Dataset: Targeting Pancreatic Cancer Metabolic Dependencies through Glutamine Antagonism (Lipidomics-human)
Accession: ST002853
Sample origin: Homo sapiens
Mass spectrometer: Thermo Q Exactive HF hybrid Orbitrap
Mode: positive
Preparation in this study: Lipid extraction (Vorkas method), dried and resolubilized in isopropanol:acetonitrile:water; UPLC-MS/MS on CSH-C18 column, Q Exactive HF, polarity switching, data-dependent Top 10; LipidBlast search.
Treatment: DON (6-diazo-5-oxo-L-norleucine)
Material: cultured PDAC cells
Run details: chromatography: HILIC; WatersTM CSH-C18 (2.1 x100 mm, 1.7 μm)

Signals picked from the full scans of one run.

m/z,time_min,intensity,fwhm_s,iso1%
400.1458,9.27,8.9e4,13,-
323.0382,9.27,7.4e4,18,-
77.7569,9.27,6.5e4,11,-
235.0364,9.27,6.0e4,13,-
68.0503,9.27,6.0e4,14,-
332.0890,9.27,5.0e4,11,-
75.0648,9.27,4.5e4,16,-
77.7741,9.27,4.0e4,23,-
131.1625,9.27,3.8e4,26,-
121.4744,9.27,3.7e4,25,-
77.7649,9.27,3.6e4,13,-
215.9458,9.27,2.9e4,25,-
194.0097,9.27,2.9e4,7,-
200.0267,9.27,2.6e4,8,-
240.5876,9.27,2.6e4,11,-
77.7287,9.30,2.1e5,8,-
121.4253,9.30,1.1e5,19,-
77.7629,9.30,8.5e4,19,-
160.0969,9.30,8.1e4,23,-
74.0730,9.30,5.4e4,15,-
121.5013,9.30,5.1e4,25,-
363.0892,9.30,4.2e4,10,-
115.6844,9.30,4.2e4,12,-
121.4186,9.30,3.9e4,12,-
93.4704,9.30,3.3e4,20,-
77.7339,9.30,3.2e4,24,-
155.1543,9.30,2.9e4,20,-
260.0367,9.30,2.8e4,12,-
70.0556,9.32,2.2e5,7,-
77.7627,9.32,1.3e5,7,-
327.1577,9.32,1.2e5,22,-
77.7519,9.32,1.2e5,14,-
77.7178,9.32,1.1e5,10,-
485.8758,9.32,8.6e4,15,-
103.0330,9.32,6.9e4,19,-
212.1520,9.32,6.7e4,14,-
231.1341,9.32,6.4e4,4,-
189.1233,9.32,6.1e4,11,-
121.4797,9.32,5.9e4,16,-
77.7063,9.32,5.9e4,39,-
77.7575,9.32,5.9e4,19,-
125.0825,9.32,5.0e4,64,-
450.1538,9.32,4.2e4,9,-
344.2274,9.32,3.6e4,32,-
77.7399,9.32,3.5e4,27,-
77.6948,9.32,2.9e4,33,-
77.7289,9.34,1.4e5,6,-
125.9538,9.34,5.7e4,23,-
158.0926,9.34,3.8e4,15,-
144.1021,9.34,3.5e4,8,-
357.0727,9.34,2.6e4,8,-
330.1402,9.34,2.5e4,13,-
121.4476,9.37,1.9e5,4,-
121.4916,9.37,1.8e5,6,-
121.4697,9.37,1.1e5,26,-
335.0908,9.37,7.5e4,10,-
216.2264,9.37,3.4e4,9,-
77.7295,9.39,1.2e5,9,-
252.0483,9.39,3.7e4,17,-
538.1468,9.39,3.5e4,6,-
77.7302,9.41,1.2e5,12,-
77.7522,9.41,1.2e5,15,-
114.0554,9.41,8.8e4,18,-
227.0482,9.41,5.8e4,20,-
516.1650,9.41,2.9e4,10,-
136.0466,9.44,2.1e5,10,-
215.2230,9.44,1.7e5,136,-
165.0157,9.44,1.7e5,10,-
121.4925,9.44,1.7e5,8,-
121.4487,9.44,1.6e5,9,-
212.0386,9.44,1.3e5,20,-
123.0193,9.44,9.7e4,15,-
77.7184,9.44,8.6e4,5,-
192.0597,9.44,7.1e4,18,-
119.0258,9.44,6.3e4,18,-
183.0393,9.44,5.3e4,18,-
115.7750,9.44,4.8e4,8,-
288.2029,9.44,4.8e4,13,-
108.0812,9.44,4.6e4,10,-
147.0117,9.44,4.5e4,17,-
163.1328,9.44,4.4e4,48,-
77.7068,9.44,4.3e4,25,-
121.4810,9.44,4.0e4,17,-
485.7095,9.44,4.0e4,15,-
91.0391,9.44,3.8e4,18,-
181.5008,9.44,3.6e4,10,-
234.0127,9.44,3.4e4,17,-
94.0418,9.44,3.1e4,10,-
129.0643,9.44,3.0e4,11,-
194.0962,9.44,2.9e4,9,-
77.7415,9.44,2.5e4,23,-
137.0599,9.47,1.8e5,14,9
107.0496,9.47,1.4e5,20,-
195.1229,9.47,1.3e5,128,-
121.4254,9.47,7.2e4,15,-
77.0389,9.47,5.5e4,9,-
486.0634,9.47,4.5e4,16,-
260.0584,9.47,4.5e4,15,-
626.1380,9.47,3.5e4,12,-
447.0498,9.47,3.2e4,13,-
114.0727,9.47,3.2e4,18,-
191.1109,9.47,3.2e4,10,-
121.4972,9.47,3.0e4,10,-
117.0575,9.47,3.0e4,12,-
207.1242,9.47,2.9e4,52,-
98.0783,9.49,2.0e5,15,-
183.0786,9.49,1.4e5,11,-
212.1505,9.49,1.4e5,12,-
101.0698,9.49,1.4e5,14,-
121.4927,9.49,1.2e5,10,-
173.0817,9.49,1.0e5,14,-
121.4708,9.49,9.5e4,10,-
168.0692,9.49,9.3e4,6,-
109.0652,9.49,9.0e4,16,-
77.7527,9.49,9.0e4,14,-
77.7190,9.49,6.9e4,10,-
132.0810,9.49,6.2e4,16,-
582.1746,9.49,6.2e4,13,38
121.4271,9.49,6.0e4,14,-
100.1126,9.49,5.9e4,25,-
429.1002,9.49,5.0e4,16,-
604.1571,9.49,4.5e4,11,-
126.0665,9.49,4.5e4,25,-
129.0919,9.49,4.5e4,13,-
206.0812,9.49,4.2e4,11,-
274.0918,9.49,3.7e4,15,-
77.7075,9.49,3.5e4,8,-
73.0768,9.49,3.2e4,33,-
115.0952,9.49,3.0e4,45,-
120.0569,9.49,2.9e4,15,-
144.0810,9.49,2.8e4,16,-
198.0630,9.49,2.7e4,32,-
177.1124,9.49,2.6e4,22,-
235.0922,9.49,2.5e4,5,-
314.0841,9.49,2.5e4,8,-
134.0602,9.52,2.3e5,13,-
261.0543,9.52,1.8e5,21,13
103.0547,9.52,1.5e5,13,-
194.0847,9.52,1.3e5,40,-
121.4898,9.52,9.5e4,5,-
148.0394,9.52,7.9e4,17,-
204.0719,9.52,6.7e4,11,-
164.0709,9.52,6.5e4,13,-
181.4986,9.52,4.1e4,16,-
220.0370,9.52,4.1e4,18,-
385.1361,9.52,4.0e4,9,-
137.0728,9.52,3.9e4,21,-
437.1324,9.52,3.9e4,20,-
411.1287,9.52,3.1e4,17,-
160.0759,9.52,3.1e4,17,-
445.1641,9.52,3.1e4,25,-
425.0680,9.52,2.6e4,17,-
433.1109,9.52,2.4e4,18,-
271.0817,9.52,2.4e4,17,-
401.1013,9.54,1.5e5,14,21
162.1492,9.54,1.1e5,8,-
247.1285,9.54,9.0e4,13,-
423.0831,9.54,8.7e4,18,-
144.0964,9.54,7.9e4,14,-
302.0807,9.54,7.6e4,22,-
193.0948,9.54,7.5e4,22,-
162.0741,9.54,7.1e4,7,-
244.1290,9.54,6.6e4,16,-
242.0189,9.54,3.7e4,16,-
197.1649,9.54,3.4e4,38,-
592.2025,9.54,2.9e4,10,-
243.1087,9.54,2.6e4,16,-
382.3157,9.54,2.4e4,36,-
116.0941,9.56,2.3e5,14,-
121.4934,9.56,1.1e5,7,-
251.0540,9.56,4.8e4,32,-
240.1077,9.56,3.9e4,25,-
285.0208,9.56,3.1e4,20,-
134.0814,9.56,3.0e4,17,-
121.4046,9.56,2.6e4,13,-
136.0478,9.58,1.6e5,14,10
165.0172,9.58,1.3e5,14,-
212.0400,9.58,1.2e5,9,-
248.0268,9.58,4.6e4,14,-
146.0814,9.58,4.3e4,8,-
260.1966,9.58,4.2e4,11,-
203.1706,9.58,3.0e4,37,-
215.0942,9.58,2.9e4,21,-
339.3446,9.58,2.8e4,27,-
327.0078,9.58,2.8e4,17,-
166.0978,9.60,6.0e4,66,-
172.1163,9.60,5.8e4,31,-
121.4721,9.60,3.7e4,18,-
110.0717,9.60,3.6e4,91,-
121.4516,9.60,3.4e4,9,-
186.0761,9.60,2.4e4,9,-
121.4491,9.63,1.2e5,11,-
156.0768,9.63,7.2e4,29,-
77.7641,9.63,5.6e4,9,-
485.8900,9.63,5.1e4,14,-
282.0019,9.63,4.4e4,11,-
207.6393,9.63,2.9e4,18,-
204.2265,9.65,1.9e5,88,-
260.0204,9.65,6.2e4,21,-
229.0792,9.65,5.4e4,12,-
